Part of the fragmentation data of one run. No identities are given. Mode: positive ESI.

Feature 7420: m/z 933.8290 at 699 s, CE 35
strong (>20%): 95.085; 322.180; 348.797; 366.691; 602.520; 604.539; 618.516; 653.515; 777.917; 875.709; 877.707

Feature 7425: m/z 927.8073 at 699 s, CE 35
strong (>20%): 109.101; 468.379; 577.502; 578.518; 579.527; 927.798
medium (5-20%): 175.948; 230.206; 350.930; 469.379; 542.917; 545.704; 593.463; 692.567

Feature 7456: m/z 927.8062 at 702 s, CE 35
strong (>20%): 797.845; 811.676; 927.805
medium (5-20%): 290.944; 291.984; 319.902; 333.821; 357.383; 423.285; 438.434; 469.379; 673.124; 856.041; 880.637

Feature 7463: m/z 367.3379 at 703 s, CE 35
strong (>20%): 81.070; 145.101; 156.032; 287.697; 309.024; 367.337

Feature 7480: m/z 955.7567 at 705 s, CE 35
strong (>20%): 487.376; 625.519; 684.528; 753.599; 767.610; 768.623; 769.632; 797.626; 813.620; 909.748
medium (5-20%): 403.284; 475.303; 515.368; 531.364

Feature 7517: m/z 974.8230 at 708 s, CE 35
strong (>20%): 159.870; 249.989; 275.201; 380.354; 436.516; 599.503; 601.518; 603.534; 613.480; 615.497; 657.582; 659.598; 912.541; 939.836

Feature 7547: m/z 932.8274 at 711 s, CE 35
strong (>20%): 109.101; 109.888; 141.081; 215.229; 222.757; 280.351; 532.953; 601.518; 603.534; 617.511; 876.716

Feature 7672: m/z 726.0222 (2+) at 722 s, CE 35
strong (>20%): 133.086; 173.462
medium (5-20%): 131.070; 143.963; 177.112; 198.030; 207.299; 221.139; 225.012; 226.364; 341.343; 726.022; 1189.102; 1281.541

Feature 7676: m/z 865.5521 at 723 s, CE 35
strong (>20%): 133.086; 167.111; 172.032; 177.112; 232.288; 312.142; 408.307; 643.281; 645.194; 658.313; 749.398
medium (5-20%): 94.988

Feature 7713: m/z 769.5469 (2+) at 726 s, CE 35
strong (>20%): 133.086; 173.454; 173.464; 177.112; 221.138
medium (5-20%): 229.652; 259.998; 283.175; 341.342; 363.269; 397.242; 415.521; 524.476; 769.544

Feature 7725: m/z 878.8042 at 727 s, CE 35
strong (>20%): 95.085; 133.086; 549.485; 574.491; 575.503; 576.506; 578.521; 596.474; 597.485; 598.489; 599.500; 600.506; 621.484; 622.488

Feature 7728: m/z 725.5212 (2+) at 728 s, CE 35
strong (>20%): 133.086; 173.460; 177.112
medium (5-20%): 221.138; 265.165; 448.796; 496.992; 541.776; 615.052; 717.507; 932.703; 934.991; 1300.757; 1312.728

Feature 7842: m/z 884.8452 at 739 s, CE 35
strong (>20%): 262.253; 264.269; 866.831
medium (5-20%): 133.070; 147.054; 213.190; 256.147; 305.024; 407.349; 584.575; 612.609; 678.023; 839.937; 864.068

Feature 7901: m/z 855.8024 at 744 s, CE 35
strong (>20%): 95.080; 95.083; 95.085; 480.042; 551.496; 572.473; 573.480; 577.514; 598.490; 599.497; 600.504; 729.858; 781.026; 801.039

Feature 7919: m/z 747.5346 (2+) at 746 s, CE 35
strong (>20%): 133.086; 173.459; 177.112; 221.138
medium (5-20%): 134.089; 147.362; 199.125; 309.191; 341.342; 353.217; 385.368; 730.538; 739.520; 960.586

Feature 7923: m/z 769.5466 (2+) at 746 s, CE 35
strong (>20%): 133.086; 173.464; 177.112; 221.138; 341.342; 769.545
medium (5-20%): 173.454; 199.125; 353.218; 761.029; 761.534; 1048.642; 1212.874; 1300.927

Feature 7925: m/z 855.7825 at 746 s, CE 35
strong (>20%): 95.080; 95.083; 109.101; 343.050; 550.491; 551.494; 572.472; 573.478; 579.523; 598.488; 599.494; 616.613; 686.154; 722.152

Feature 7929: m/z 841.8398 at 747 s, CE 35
strong (>20%): 89.059; 90.124; 101.849; 185.910; 189.856; 330.302; 348.192; 357.186; 731.880

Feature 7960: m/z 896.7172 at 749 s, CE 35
strong (>20%): 896.718
medium (5-20%): 190.811; 392.971; 493.475; 526.798; 597.476; 828.716; 859.102
weak (<5%): 136.030; 366.333

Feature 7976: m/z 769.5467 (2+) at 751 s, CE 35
strong (>20%): 133.086; 173.462; 177.112; 221.138; 769.545
medium (5-20%): 199.125; 229.652; 243.152; 341.341; 385.369; 761.532; 1212.874; 1256.905; 1301.926

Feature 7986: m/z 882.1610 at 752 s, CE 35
strong (>20%): 95.085; 97.970; 97.974; 476.335; 576.509; 577.510; 579.526; 598.494; 599.492; 601.512; 603.527; 624.503; 625.507; 678.250

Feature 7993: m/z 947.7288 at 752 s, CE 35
strong (>20%): 879.741
weak (<5%): 108.977; 116.107; 133.085; 151.138; 329.789; 339.004; 339.289; 387.711; 604.537; 623.501; 702.104

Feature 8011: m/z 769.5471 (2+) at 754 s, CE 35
strong (>20%): 133.086; 173.462; 177.112; 221.138; 341.341
medium (5-20%): 131.070; 199.125; 243.151; 309.190; 353.218; 761.031; 761.532; 769.548; 1036.768

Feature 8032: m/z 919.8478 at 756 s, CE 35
strong (>20%): 135.837; 192.034; 197.972; 226.138; 326.407; 501.099; 549.524; 559.698; 601.522; 602.522; 604.535; 697.334; 817.431; 839.336

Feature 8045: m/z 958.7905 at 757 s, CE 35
strong (>20%): 958.789
medium (5-20%): 180.928; 243.778; 269.207; 274.695; 287.819; 304.862; 313.738; 326.912; 374.812; 387.865; 566.693; 676.536; 709.564

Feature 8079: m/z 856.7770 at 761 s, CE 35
strong (>20%): 573.488; 599.503
medium (5-20%): 107.066; 160.829; 207.047; 240.268; 254.229; 309.148; 442.864; 495.826; 564.670; 639.029; 816.225; 854.432

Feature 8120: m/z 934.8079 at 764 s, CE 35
strong (>20%): 95.086; 97.900; 99.002; 109.101; 112.839; 150.874; 184.214

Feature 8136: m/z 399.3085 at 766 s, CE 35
strong (>20%): 399.308
medium (5-20%): 88.985; 93.961; 101.064; 129.054; 129.891; 152.186; 194.096; 379.316; 397.489

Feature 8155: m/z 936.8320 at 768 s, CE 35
strong (>20%): 106.855; 108.089; 127.161; 133.086; 172.853; 179.172; 248.890; 258.736; 327.294; 389.316; 498.573

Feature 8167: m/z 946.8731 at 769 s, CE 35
strong (>20%): 133.086; 143.865; 244.732; 788.721; 889.698

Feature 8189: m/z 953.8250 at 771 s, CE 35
strong (>20%): 113.113; 128.873; 155.905; 177.112; 180.803; 340.908; 382.079; 460.870; 516.341; 602.708; 613.004; 678.879; 699.676; 786.358

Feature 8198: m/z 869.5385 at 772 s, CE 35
strong (>20%): 427.709; 457.121; 545.965; 732.022

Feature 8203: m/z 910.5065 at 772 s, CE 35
strong (>20%): 94.982; 118.992; 133.086; 162.111; 220.006; 300.369; 301.324; 492.104; 506.592; 625.517; 626.528

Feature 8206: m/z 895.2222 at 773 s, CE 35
strong (>20%): 118.004; 119.116; 121.982; 245.904; 246.871; 280.926; 393.472; 413.706

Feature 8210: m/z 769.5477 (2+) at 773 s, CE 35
strong (>20%): 133.086; 173.463; 177.112; 199.125; 221.138; 341.342; 769.546
medium (5-20%): 309.190; 385.368; 761.534; 960.592; 1301.928; 1344.955; 1345.953

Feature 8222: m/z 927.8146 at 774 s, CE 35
strong (>20%): 95.085; 101.117; 104.943; 140.938; 273.065; 606.553; 761.056; 846.603

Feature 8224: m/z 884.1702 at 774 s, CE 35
strong (>20%): 95.085; 424.902; 578.521; 579.527; 599.501; 600.505; 601.508; 604.536; 605.541; 625.518; 626.522; 627.520

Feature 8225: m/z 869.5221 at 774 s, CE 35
strong (>20%): 212.837; 212.961; 238.791; 413.977; 426.781; 451.039; 452.870; 454.389; 540.454; 577.058; 734.707; 798.047; 845.482

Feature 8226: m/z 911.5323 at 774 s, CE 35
strong (>20%): 101.036; 110.991; 162.167; 240.068; 257.918; 268.908

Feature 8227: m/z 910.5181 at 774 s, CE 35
strong (>20%): 106.918; 115.042; 115.847; 117.091; 117.941; 133.086; 152.904; 190.831; 265.248; 288.842; 392.787; 459.778; 634.081; 780.872

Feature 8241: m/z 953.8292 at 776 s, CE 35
strong (>20%): 133.086; 156.834; 185.074; 201.790; 227.922; 369.298; 405.463; 491.786; 514.972; 560.252; 630.743; 708.594; 794.382; 860.712

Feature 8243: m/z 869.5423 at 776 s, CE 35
strong (>20%): 111.123; 158.018; 198.922; 221.946; 235.860; 239.746; 538.477; 546.710; 633.556

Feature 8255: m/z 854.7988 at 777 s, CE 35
strong (>20%): 552.503; 553.509; 554.513; 555.515; 578.523; 579.526; 580.528; 581.532
medium (5-20%): 95.085; 190.120; 239.238; 551.501; 689.895; 754.622

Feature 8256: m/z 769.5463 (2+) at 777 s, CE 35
strong (>20%): 133.086; 147.351; 147.362; 173.463; 177.112; 221.138; 341.342; 769.545
medium (5-20%): 147.341; 147.371; 229.652; 960.599; 1256.904; 1345.966

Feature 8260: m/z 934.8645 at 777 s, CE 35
strong (>20%): 119.112; 121.944; 179.198; 185.959; 283.121; 286.331; 440.002; 494.884; 547.088; 625.972; 785.690

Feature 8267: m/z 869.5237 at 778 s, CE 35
strong (>20%): 140.057; 242.036; 260.729

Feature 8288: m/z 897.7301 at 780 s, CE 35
strong (>20%): 897.735
weak (<5%): 163.879; 175.080; 185.866; 333.911; 342.046; 673.423; 793.395

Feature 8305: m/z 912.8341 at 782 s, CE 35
strong (>20%): 135.077; 137.153; 155.824; 158.107; 232.854; 274.742; 281.050; 286.179; 299.928; 377.399; 554.888; 564.544; 580.324; 825.401

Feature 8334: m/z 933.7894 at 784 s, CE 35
strong (>20%): 933.787
medium (5-20%): 616.499; 651.535
weak (<5%): 94.050; 95.086; 109.101; 121.101; 296.343; 518.460; 576.001; 690.689; 742.911; 863.913

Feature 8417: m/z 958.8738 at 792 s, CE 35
strong (>20%): 97.863; 157.035; 220.132; 258.248; 498.747; 721.213

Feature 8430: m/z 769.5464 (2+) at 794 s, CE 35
strong (>20%): 133.086; 147.360; 173.461; 177.112; 221.138; 769.545
medium (5-20%): 147.340; 147.351; 341.341; 385.366; 761.036; 872.540; 1004.621; 1048.649

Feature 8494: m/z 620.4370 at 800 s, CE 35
strong (>20%): 89.060; 133.086; 227.843; 233.190; 274.323; 277.216; 330.677; 354.786; 418.878; 491.898; 544.754; 577.035; 603.409; 620.440

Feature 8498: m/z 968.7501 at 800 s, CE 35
strong (>20%): 883.768; 910.792
medium (5-20%): 133.086; 172.992; 186.162; 192.885; 230.117; 297.910; 316.340; 324.674; 342.690; 553.576; 626.107; 656.117

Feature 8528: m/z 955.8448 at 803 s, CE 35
strong (>20%): 96.127; 99.971; 101.998; 145.965; 237.268; 238.273; 255.753; 308.733; 602.302; 630.202; 640.576

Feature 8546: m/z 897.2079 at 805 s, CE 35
strong (>20%): 96.967; 118.960; 145.017; 177.035; 185.158; 303.089; 604.066; 663.707; 672.318

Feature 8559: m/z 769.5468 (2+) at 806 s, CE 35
strong (>20%): 133.086; 173.455; 173.465; 177.112
medium (5-20%): 221.139; 265.164; 341.341; 385.369; 761.536; 769.542; 872.543; 1168.853; 1196.937; 1241.126

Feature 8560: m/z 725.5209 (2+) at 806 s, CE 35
strong (>20%): 133.086; 173.458; 177.112
medium (5-20%): 173.467; 199.126; 221.138; 250.083; 385.366; 386.370; 416.555; 717.286; 718.012; 1089.249; 1326.363

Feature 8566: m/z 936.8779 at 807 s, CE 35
strong (>20%): 102.016; 104.088; 104.092; 133.086; 135.916; 276.101; 305.053; 347.824; 406.804; 510.167; 692.384

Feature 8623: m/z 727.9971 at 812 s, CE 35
strong (>20%): 82.913; 84.044; 87.010; 89.060; 133.087; 401.356; 610.294; 623.312; 725.214

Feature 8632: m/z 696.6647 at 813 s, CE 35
strong (>20%): 238.168; 348.287; 371.126

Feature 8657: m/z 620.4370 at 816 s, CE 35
strong (>20%): 89.060; 133.085; 227.200; 233.190; 241.728; 259.206; 277.216; 392.785; 440.775; 491.287; 577.757; 603.411; 620.439

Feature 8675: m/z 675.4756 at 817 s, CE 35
strong (>20%): 89.060; 109.960; 135.136; 217.063; 221.115; 259.939; 327.131; 425.181; 425.413; 430.109; 466.674; 503.996

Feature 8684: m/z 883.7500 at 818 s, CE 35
strong (>20%): 436.795; 551.166; 883.759
medium (5-20%): 107.847; 109.935; 112.852; 114.870; 204.226; 210.888; 302.182; 363.239

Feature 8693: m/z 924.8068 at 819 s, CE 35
strong (>20%): 133.086; 177.112; 359.016; 399.479; 924.805
medium (5-20%): 105.066; 127.914; 150.894; 155.063; 219.131; 466.427; 676.554

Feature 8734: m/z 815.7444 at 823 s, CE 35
strong (>20%): 184.074; 815.745
medium (5-20%): 89.060; 97.951; 112.843; 168.961; 169.002; 508.879; 512.435; 570.635; 611.653; 727.724

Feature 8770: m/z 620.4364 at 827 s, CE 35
strong (>20%): 89.059; 133.086; 277.215; 603.412; 620.440
medium (5-20%): 98.885; 121.065; 177.113; 215.167; 233.190; 252.925; 321.244; 442.420

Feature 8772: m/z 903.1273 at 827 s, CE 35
strong (>20%): 603.534
medium (5-20%): 604.534
weak (<5%): 95.085; 121.101; 135.117; 265.252; 315.949; 499.772; 509.557; 517.454; 601.514; 602.525; 605.543; 856.567

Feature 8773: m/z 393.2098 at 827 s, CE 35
strong (>20%): 65.095; 80.948; 150.994; 195.123; 218.920; 269.706; 393.210
medium (5-20%): 157.950

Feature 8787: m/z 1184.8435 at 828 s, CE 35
strong (>20%): 117.910; 121.932; 127.937; 149.169; 201.840; 288.986; 854.687

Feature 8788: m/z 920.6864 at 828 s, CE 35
strong (>20%): 94.961; 133.086; 136.062; 183.200; 192.867; 223.956; 245.987; 296.972; 348.919

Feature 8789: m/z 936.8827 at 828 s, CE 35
strong (>20%): 98.073; 158.910; 225.759; 321.299; 378.291; 629.122; 636.592; 918.881

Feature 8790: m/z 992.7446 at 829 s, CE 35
strong (>20%): 136.861; 140.151; 142.975; 169.920; 202.798; 264.831; 272.251; 276.965; 306.747; 384.192; 431.707; 679.423

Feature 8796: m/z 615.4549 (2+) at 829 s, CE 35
strong (>20%): 133.086; 147.359; 173.463; 617.584
medium (5-20%): 147.302; 147.339; 147.368; 147.378; 370.294; 406.744; 493.299; 549.550; 617.415; 1129.714

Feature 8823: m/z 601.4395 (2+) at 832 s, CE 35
strong (>20%): 133.086; 173.460; 417.259
medium (5-20%): 134.089; 162.868; 175.042; 177.112; 227.104; 243.358; 266.241; 294.242; 528.053; 864.180; 1106.096

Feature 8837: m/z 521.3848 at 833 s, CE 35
strong (>20%): 89.059; 105.070; 118.067; 133.086; 166.029; 257.095; 260.244; 276.703; 337.212; 466.109; 477.340

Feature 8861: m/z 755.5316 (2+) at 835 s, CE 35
strong (>20%): 173.460
medium (5-20%): 181.738; 204.590; 236.822; 310.067; 316.349; 374.804; 430.947; 431.595; 573.722; 757.724; 1204.170
weak (<5%): 134.381

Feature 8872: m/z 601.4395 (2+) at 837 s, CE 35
strong (>20%): 133.086; 173.460
medium (5-20%): 134.089; 217.603; 295.924; 344.246; 355.340; 356.187; 364.786; 388.689; 404.233; 417.260; 585.447; 608.808

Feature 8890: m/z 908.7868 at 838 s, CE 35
strong (>20%): 95.055; 108.925; 133.086; 163.158; 222.112; 244.177; 380.935; 398.062; 573.135; 577.514; 606.552; 607.560; 617.508; 908.776

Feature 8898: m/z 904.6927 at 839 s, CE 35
strong (>20%): 95.085; 577.516; 605.549; 607.565; 633.583; 651.092; 900.874
medium (5-20%): 141.154; 224.766; 248.769; 268.264; 347.340; 568.740; 589.482

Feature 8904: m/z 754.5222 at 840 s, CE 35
strong (>20%): 87.044; 89.060; 92.012; 161.914; 207.125; 228.942; 316.661; 356.042; 369.659; 369.851; 534.130; 544.522; 589.721; 733.583

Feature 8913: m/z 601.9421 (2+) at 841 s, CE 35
strong (>20%): 133.086; 173.461
medium (5-20%): 177.112; 199.779; 204.714; 223.098; 304.647; 335.216; 417.261; 422.268; 461.338; 691.210; 748.463; 798.333

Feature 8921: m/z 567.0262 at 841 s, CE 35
strong (>20%): 89.059; 133.086; 223.079; 223.878; 227.882; 239.221; 328.747; 332.863; 344.018

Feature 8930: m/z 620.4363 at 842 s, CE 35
strong (>20%): 89.060; 133.086; 147.080; 233.190; 277.215; 603.409; 620.439
medium (5-20%): 100.990; 145.078; 230.743; 321.242; 402.145; 410.079; 568.658

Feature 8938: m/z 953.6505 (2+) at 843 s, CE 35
strong (>20%): 173.460
medium (5-20%): 254.118; 481.004; 586.993; 656.995; 724.648; 764.341; 776.000; 1147.466; 1242.080; 1280.773; 1330.083
weak (<5%): 186.422; 239.311

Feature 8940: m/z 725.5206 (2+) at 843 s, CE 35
strong (>20%): 133.086; 147.340; 147.349; 147.359; 173.456; 173.466; 177.112; 325.913; 579.830; 637.052; 727.680; 1066.488; 1078.455; 1255.946

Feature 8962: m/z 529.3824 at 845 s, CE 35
strong (>20%): 74.909; 89.060; 104.865; 117.027; 133.086; 189.880; 450.315; 459.098

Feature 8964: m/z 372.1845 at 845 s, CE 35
strong (>20%): 372.185
medium (5-20%): 73.028; 75.032; 76.069; 85.934; 89.060; 106.065; 132.000; 133.086; 147.174; 250.719

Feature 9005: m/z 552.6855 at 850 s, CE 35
strong (>20%): 89.059; 133.086; 172.025; 190.952; 237.085; 258.131; 260.144; 276.222; 376.767; 535.455; 542.010

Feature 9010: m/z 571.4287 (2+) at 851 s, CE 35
strong (>20%): 133.086; 134.089; 147.340; 147.350; 147.359; 147.379; 173.462; 177.112; 371.228; 372.231; 373.233; 555.434; 573.361
medium (5-20%): 147.369

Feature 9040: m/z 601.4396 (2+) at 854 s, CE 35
strong (>20%): 133.086; 173.455; 173.464; 177.112; 416.257; 417.258
medium (5-20%): 134.089; 209.301; 220.130; 221.105; 267.576; 304.247; 536.327; 567.810

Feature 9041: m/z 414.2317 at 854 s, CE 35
strong (>20%): 414.232
medium (5-20%): 106.065; 121.065; 140.838; 271.155

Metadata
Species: Homo sapiens
Acquired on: Obitrap ID-X Tribrid
Time: 2-10 days (fresh, pre-placement)
Clinical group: deceased body donor
Method: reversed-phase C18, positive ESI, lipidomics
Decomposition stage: Fresh
Material: tibial bone
Study: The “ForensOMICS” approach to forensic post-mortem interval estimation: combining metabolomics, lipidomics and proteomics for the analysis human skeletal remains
